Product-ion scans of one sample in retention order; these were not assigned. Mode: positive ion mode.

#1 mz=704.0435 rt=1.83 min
peak_mz <- c(645.0139, 644.0101, 624.8267, 602.0195, 563.9338, 544.8718, 530.8646, 527.0522, 519.7790, 515.0382, 425.8350, 411.7442, 400.9445, 394.9241, 390.9364, 360.7021)
I <- c(11, 100, 5, 11, 5, 5, 6, 5, 6, 6, 6, 7, 7, 7, 8, 7)

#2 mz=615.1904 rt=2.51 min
peak_mz <- c(597.2946, 558.0182, 475.0890, 469.3885, 462.2953, 429.8239, 382.0769, 375.0790, 357.2288, 344.0611, 339.1094, 338.1046, 337.1073, 323.0428, 308.9050, 303.0740, 302.0783, 301.0724, 276.9858, 218.9926, 193.9915, 186.0684, 170.9442)
I <- c(6, 6, 6, 5, 5, 6, 4, 6, 4, 5, 11, 26, 100, 5, 5, 7, 6, 33, 5, 5, 4, 5, 4)

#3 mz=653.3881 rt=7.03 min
peak_mz <- c(653.3849, 628.3901, 595.3787, 581.1320, 554.1602, 450.9633, 432.0750, 371.9664, 337.1105, 232.0658, 206.9517, 184.0744, 172.0102, 136.9220)
I <- c(100, 6, 5, 5, 5, 5, 5, 5, 8, 6, 5, 6, 5, 5)

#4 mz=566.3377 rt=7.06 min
peak_mz <- c(566.3410, 510.6618, 507.3175, 453.7298, 400.9223, 374.1265, 355.8634, 342.8104, 338.1046, 277.0212, 260.1726, 244.0233, 225.0830, 215.0049, 200.8585, 173.1217, 169.0495, 156.0431, 136.9174)
I <- c(100, 18, 36, 22, 16, 22, 17, 16, 22, 16, 25, 18, 17, 22, 16, 17, 16, 19, 18)

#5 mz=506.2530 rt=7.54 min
peak_mz <- c(490.2221, 447.2312, 406.7270, 394.0104, 364.1309, 340.0028, 337.1131, 296.9402, 266.9832, 252.1181, 249.1101, 224.9905, 220.9886, 209.1245, 205.9955, 193.0868, 191.0200, 189.8703, 185.0969, 185.0030, 184.8680, 161.0967, 159.0791, 147.0812, 145.1014, 133.0655, 129.0524, 121.0638, 119.0514, 111.0740, 111.0458, 106.0767, 105.0711, 103.0527, 93.0706, 91.0557)
I <- c(2, 2, 2, 2, 2, 2, 2, 2, 2, 3, 32, 3, 2, 2, 2, 5, 2, 2, 2, 2, 2, 2, 2, 8, 2, 2, 2, 11, 6, 3, 5, 11, 100, 6, 5, 2)

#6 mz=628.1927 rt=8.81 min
peak_mz <- c(429.0899, 374.0748, 373.0822, 372.0999, 371.1056, 360.0282, 359.0264, 357.0693, 356.0698, 355.0702, 342.0084, 341.0210, 304.0174, 303.0179, 302.0627, 301.0627, 300.0609, 299.0620, 297.0951, 286.0081, 285.0103, 284.0536, 283.0528, 281.3404, 281.0491, 268.9819, 267.0020, 227.1066, 227.0387, 226.0462, 225.0436, 224.0678, 223.0634, 197.0135, 167.0548, 109.1123)
I <- c(9, 5, 22, 14, 9, 6, 38, 17, 25, 100, 5, 13, 7, 16, 4, 9, 17, 96, 9, 10, 47, 5, 7, 4, 25, 8, 14, 5, 6, 6, 59, 6, 53, 4, 15, 6)

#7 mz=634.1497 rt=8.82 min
peak_mz <- c(634.1512, 420.7332, 363.9692, 361.0211, 360.0866, 358.0721, 357.0807, 356.0737, 303.0594, 301.0530, 300.0599, 299.0630, 287.9811, 287.0111, 286.0086, 269.9275, 268.9988, 268.0020, 242.8584, 227.0422, 225.0406, 223.0673, 210.0388, 207.0263, 203.0210, 184.8978, 149.0496)
I <- c(100, 10, 9, 11, 8, 17, 13, 25, 8, 11, 13, 14, 9, 9, 17, 11, 18, 8, 8, 17, 28, 12, 12, 10, 9, 9, 8)

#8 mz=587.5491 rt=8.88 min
peak_mz <- c(587.5507, 347.7856, 331.9510, 317.0233, 257.9645, 253.0812, 242.9270, 239.1278, 230.9929, 184.0766, 163.0116, 140.0685, 135.0001, 132.9923)
I <- c(100, 6, 5, 6, 6, 6, 6, 5, 5, 10, 6, 6, 6, 6)

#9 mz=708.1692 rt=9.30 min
peak_mz <- c(708.1669, 431.0870, 430.0918, 371.1035, 362.0292, 361.0249, 360.0215, 359.0562, 359.0300, 358.1782, 358.0660, 357.0709, 356.0634, 355.0665, 342.7765, 303.0633, 303.0167, 302.0566, 301.0628, 300.0720, 299.0627, 287.0109, 285.0058, 284.8156, 273.1212, 269.9972, 269.0117, 228.0388, 227.0632, 226.0417, 225.0603, 224.0627, 223.0618, 217.0504, 167.0563, 105.0523)
I <- c(100, 8, 4, 5, 9, 8, 9, 3, 5, 4, 17, 11, 4, 4, 4, 4, 4, 4, 11, 8, 6, 3, 4, 6, 4, 4, 4, 4, 3, 7, 8, 4, 13, 3, 5, 4)

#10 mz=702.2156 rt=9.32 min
peak_mz <- c(445.1205, 431.0838, 430.0947, 429.0887, 373.0813, 372.1057, 371.0992, 361.1429, 360.0304, 359.0306, 357.0658, 356.0677, 355.0706, 344.9729, 341.0175, 303.0219, 301.0559, 300.0648, 299.0637, 297.0816, 286.0112, 285.0107, 282.0523, 281.0530, 268.9847, 267.9929, 228.0229, 227.0236, 226.0471, 225.0830, 225.0394, 223.0660, 169.0372, 167.0547, 149.0508, 112.0713)
I <- c(7, 12, 6, 31, 27, 5, 22, 5, 15, 54, 17, 25, 100, 8, 17, 13, 11, 14, 70, 7, 18, 17, 5, 16, 7, 6, 7, 11, 5, 5, 16, 46, 6, 21, 7, 5)

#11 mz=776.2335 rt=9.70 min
peak_mz <- c(503.1096, 447.1289, 445.1216, 431.0840, 430.0909, 429.0878, 416.0373, 415.0356, 374.0822, 373.0822, 372.1010, 371.1006, 361.0259, 360.0285, 359.0287, 357.0689, 356.0703, 355.0702, 341.0188, 304.0166, 303.0218, 301.0566, 300.0627, 299.0614, 297.0808, 287.0054, 286.0084, 285.0099, 281.0503, 268.9827, 266.9983, 239.0969, 225.0423, 224.0648, 223.0628, 167.0560)
I <- c(4, 3, 9, 3, 9, 19, 3, 4, 5, 15, 7, 22, 5, 15, 42, 17, 27, 100, 15, 3, 12, 7, 20, 53, 9, 4, 5, 21, 11, 4, 6, 4, 18, 7, 35, 12)

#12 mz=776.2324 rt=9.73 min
peak_mz <- c(447.1141, 445.1276, 431.0785, 430.0897, 429.0855, 415.0342, 374.1024, 374.0791, 373.0940, 372.1036, 371.1005, 361.0237, 360.0260, 359.0267, 358.0676, 357.0679, 356.0690, 355.0717, 342.0172, 341.0163, 303.0239, 301.0595, 300.0602, 299.0606, 297.0792, 286.0099, 285.0084, 281.0510, 225.0453, 224.0694, 223.0621, 221.0842, 207.0363, 184.0723, 167.0543, 159.1189)
I <- c(4, 5, 6, 7, 23, 8, 5, 6, 12, 11, 22, 9, 14, 36, 11, 19, 30, 100, 5, 15, 11, 7, 10, 45, 6, 4, 32, 12, 15, 6, 24, 4, 5, 7, 15, 4)

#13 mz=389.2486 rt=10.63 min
peak_mz <- c(389.2505, 387.2743, 387.2339, 255.0531, 158.9995, 117.8584)
I <- c(100, 20, 25, 5, 6, 6)

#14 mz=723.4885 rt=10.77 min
peak_mz <- c(686.4605, 685.4373, 685.0032, 665.4622, 664.4545, 663.4559, 609.4019, 608.3922, 607.3873, 553.3424, 552.3313, 551.3287, 497.2682, 496.3214, 496.2646, 495.2642, 439.2036, 384.1377, 312.1873, 176.0619)
I <- c(4, 7, 4, 10, 19, 43, 9, 20, 50, 5, 31, 81, 7, 5, 21, 100, 18, 4, 4, 5)

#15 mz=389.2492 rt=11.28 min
peak_mz <- c(389.2497, 387.2693, 387.2342, 333.1220, 290.0376, 216.0672, 191.0003, 166.0622, 165.0700)
I <- c(100, 37, 36, 6, 5, 5, 5, 6, 5)

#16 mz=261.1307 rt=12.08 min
peak_mz <- c(261.1327, 232.1096, 218.1390, 192.1141, 192.0652, 189.0896, 185.0912, 179.1071, 178.1359, 178.0465, 175.1212, 173.0947, 171.1023, 167.0740, 164.1127, 161.0820, 158.0909, 158.0701, 151.0688, 150.0907, 149.1200, 136.0986, 135.0650, 134.0963, 133.0792, 132.0852, 127.0562, 124.0871, 121.0755, 118.0593, 113.0683, 101.0755)
I <- c(100, 5, 7, 4, 5, 7, 6, 4, 5, 4, 4, 8, 4, 11, 5, 7, 4, 4, 4, 4, 4, 8, 9, 5, 4, 4, 5, 4, 9, 5, 5, 7)

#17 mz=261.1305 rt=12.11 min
peak_mz <- c(261.1316, 244.1857, 231.1416, 226.8876, 221.9468, 219.1549, 219.1214, 216.0881, 203.1563, 203.1330, 202.0921, 191.0955, 179.1075, 177.1536, 176.0667, 174.1082, 172.0905, 170.0899, 163.0920, 162.0610, 161.0954, 161.0709, 159.0536, 153.0687, 148.0939, 147.0780, 133.1059, 133.0645, 125.0916, 125.0752, 124.0871, 121.9618, 107.0550, 98.0573, 95.0478, 91.0559)
I <- c(100, 4, 5, 6, 5, 5, 4, 4, 4, 5, 10, 4, 10, 5, 5, 4, 6, 5, 10, 5, 7, 6, 4, 5, 6, 4, 5, 4, 4, 4, 6, 4, 5, 5, 5, 4)

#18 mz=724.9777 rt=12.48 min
peak_mz <- c(714.9445, 713.9463, 712.9583, 712.0452, 711.9596, 704.9688, 703.9630, 703.8334, 702.9611, 701.9597, 685.9594, 684.9588, 684.0284, 683.9456, 681.9565, 663.9793, 623.0297, 622.0367, 619.9309, 617.9460, 602.0271, 582.0162, 580.9412, 578.1600, 562.0012, 561.5905, 558.5887, 540.9881, 539.9108, 529.6581, 519.9890, 508.1300, 492.7128, 398.9873, 282.8729, 149.9426)
I <- c(3, 4, 5, 2, 18, 3, 46, 2, 16, 100, 5, 3, 3, 23, 16, 4, 2, 6, 4, 3, 7, 10, 3, 3, 3, 3, 4, 2, 2, 3, 3, 3, 2, 2, 2, 3)

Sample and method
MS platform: impact
Study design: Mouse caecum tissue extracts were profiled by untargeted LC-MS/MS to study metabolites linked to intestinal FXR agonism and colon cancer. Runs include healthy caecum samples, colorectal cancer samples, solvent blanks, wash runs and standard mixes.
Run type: blank
Method: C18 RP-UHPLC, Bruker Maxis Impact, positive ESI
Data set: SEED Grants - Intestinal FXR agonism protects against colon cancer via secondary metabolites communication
